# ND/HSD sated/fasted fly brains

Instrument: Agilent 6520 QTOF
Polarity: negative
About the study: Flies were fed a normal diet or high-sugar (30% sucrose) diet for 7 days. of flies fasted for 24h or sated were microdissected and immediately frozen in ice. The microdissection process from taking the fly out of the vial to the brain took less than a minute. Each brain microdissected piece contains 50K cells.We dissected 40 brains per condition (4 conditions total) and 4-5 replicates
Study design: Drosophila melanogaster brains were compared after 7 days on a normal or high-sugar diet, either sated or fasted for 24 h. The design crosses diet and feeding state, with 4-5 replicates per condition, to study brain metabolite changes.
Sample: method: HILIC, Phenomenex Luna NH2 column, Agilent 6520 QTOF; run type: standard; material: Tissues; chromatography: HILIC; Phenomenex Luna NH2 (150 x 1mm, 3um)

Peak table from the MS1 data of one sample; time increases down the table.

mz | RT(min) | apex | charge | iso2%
968.000 | 16.32 | 6.5e2 | - | -
293.890 | 16.33 | 1.5e3 | - | -
352.858 | 16.35 | 1.4e3 | - | -
325.019 | 16.35 | 1.3e3 | - | -
235.179 | 16.35 | 6.1e2 | - | -
210.921 | 16.37 | 1.7e3 | - | -
366.885 | 16.37 | 7.9e2 | - | -
371.867 | 16.37 | 6.3e2 | - | -
258.921 | 16.38 | 1.2e3 | - | -
283.263 | 16.38 | 6.7e2 | - | -
542.062 | 16.40 | 7.4e2 | - | -
956.975 | 16.42 | 1.2e3 | - | -
339.038 | 16.43 | 7.3e2 | - | -
196.992 | 16.45 | 6.1e2 | - | -
366.888 | 16.47 | 9.8e2 | - | -
253.018 | 16.52 | 8.0e2 | - | -
188.902 | 16.52 | 6.9e2 | - | -
171.138 | 16.53 | 8.3e2 | - | -
274.878 | 16.55 | 1.1e3 | - | -
249.032 | 16.58 | 1.0e3 | - | -
372.864 | 16.58 | 5.8e2 | - | -
366.883 | 16.60 | 1.0e3 | - | -
141.017 | 16.62 | 5.5e2 | - | -
293.893 | 16.63 | 1.5e3 | - | -
562.029 | 16.63 | 5.4e2 | - | -
274.881 | 16.65 | 1.6e3 | - | -
253.022 | 16.65 | 5.5e2 | - | -
255.233 | 16.67 | 1.4e3 | - | -
174.058 | 16.67 | 6.1e2 | - | -
156.945 | 16.68 | 1.5e3 | - | -
186.972 | 16.68 | 7.7e2 | - | -
371.867 | 16.68 | 6.8e2 | - | -
194.935 | 16.68 | 5.6e2 | - | -
199.169 | 16.68 | 5.4e2 | - | -
150.937 | 16.70 | 9.4e2 | - | -
165.026 | 16.72 | 5.9e2 | - | -
132.937 | 16.73 | 1.7e3 | - | -
192.903 | 16.83 | 1.0e3 | - | -
253.022 | 16.85 | 5.9e2 | - | -
208.069 | 16.87 | 8.0e2 | - | -
194.905 | 16.88 | 8.6e2 | - | -
194.939 | 16.88 | 8.1e2 | - | -
177.042 | 16.90 | 5.4e2 | - | -
132.935 | 16.95 | 1.7e3 | - | -
176.044 | 17.00 | 1.1e3 | - | -
270.883 | 17.00 | 9.3e2 | - | -
372.868 | 17.00 | 7.3e2 | - | -
335.902 | 17.00 | 6.1e2 | - | -
258.919 | 17.05 | 1.3e3 | - | -
283.265 | 17.05 | 6.6e2 | - | -
150.941 | 17.05 | 6.1e2 | - | -
60.993 | 17.05 | 5.5e2 | - | -
294.889 | 17.07 | 1.6e3 | - | -
337.897 | 17.08 | 6.5e2 | - | -
192.901 | 17.10 | 1.1e3 | - | -
176.048 | 17.10 | 6.4e2 | - | -
192.904 | 17.13 | 9.0e2 | - | -
116.962 | 17.15 | 9.1e2 | - | -
188.905 | 17.17 | 5.6e2 | - | -
214.914 | 17.18 | 1.3e3 | - | -
176.044 | 17.18 | 8.3e2 | - | -
255.232 | 17.20 | 1.3e3 | - | -
253.019 | 17.20 | 7.6e2 | - | -
1034.982 | 17.20 | 7.0e2 | - | -
141.016 | 17.20 | 6.1e2 | - | -
339.032 | 17.22 | 6.6e2 | - | -
258.922 | 17.23 | 1.5e3 | - | -
289.908 | 17.32 | 7.0e2 | - | -
283.263 | 17.33 | 7.2e2 | - | -
155.947 | 17.35 | 1.7e3 | - | -
235.178 | 17.35 | 5.6e2 | - | -
249.035 | 17.37 | 7.6e2 | - | -
346.877 | 17.38 | 7.2e2 | - | -
272.881 | 17.43 | 5.8e2 | - | -
212.914 | 17.43 | 5.4e2 | - | -
312.898 | 17.47 | 1.1e3 | - | -
194.906 | 17.47 | 9.2e2 | - | -
174.059 | 17.47 | 6.2e2 | - | -
335.902 | 17.48 | 8.4e2 | - | -
171.141 | 17.48 | 6.9e2 | - | -
157.123 | 17.50 | 1.2e3 | - | -
312.985 | 17.50 | 5.8e2 | - | -
287.912 | 17.52 | 1.5e3 | - | -
325.018 | 17.52 | 1.3e3 | - | -
422.107 | 17.52 | 5.6e2 | - | -
339.034 | 17.53 | 6.0e2 | - | -
270.884 | 17.58 | 8.3e2 | - | -
138.939 | 17.58 | 6.4e2 | - | -
152.929 | 17.58 | 5.4e2 | - | -
253.017 | 17.60 | 7.2e2 | - | -
94.981 | 17.60 | 5.7e2 | - | -
255.233 | 17.70 | 1.6e3 | - | -
311.901 | 17.70 | 1.3e3 | - | -
156.946 | 17.72 | 1.7e3 | - | -
192.903 | 17.72 | 1.0e3 | - | -
150.938 | 17.72 | 8.6e2 | - | -
233.061 | 17.72 | 5.8e2 | - | -
176.046 | 17.73 | 5.7e2 | - | -
249.035 | 17.75 | 7.6e2 | - | -
270.891 | 17.77 | 8.2e2 | - | -
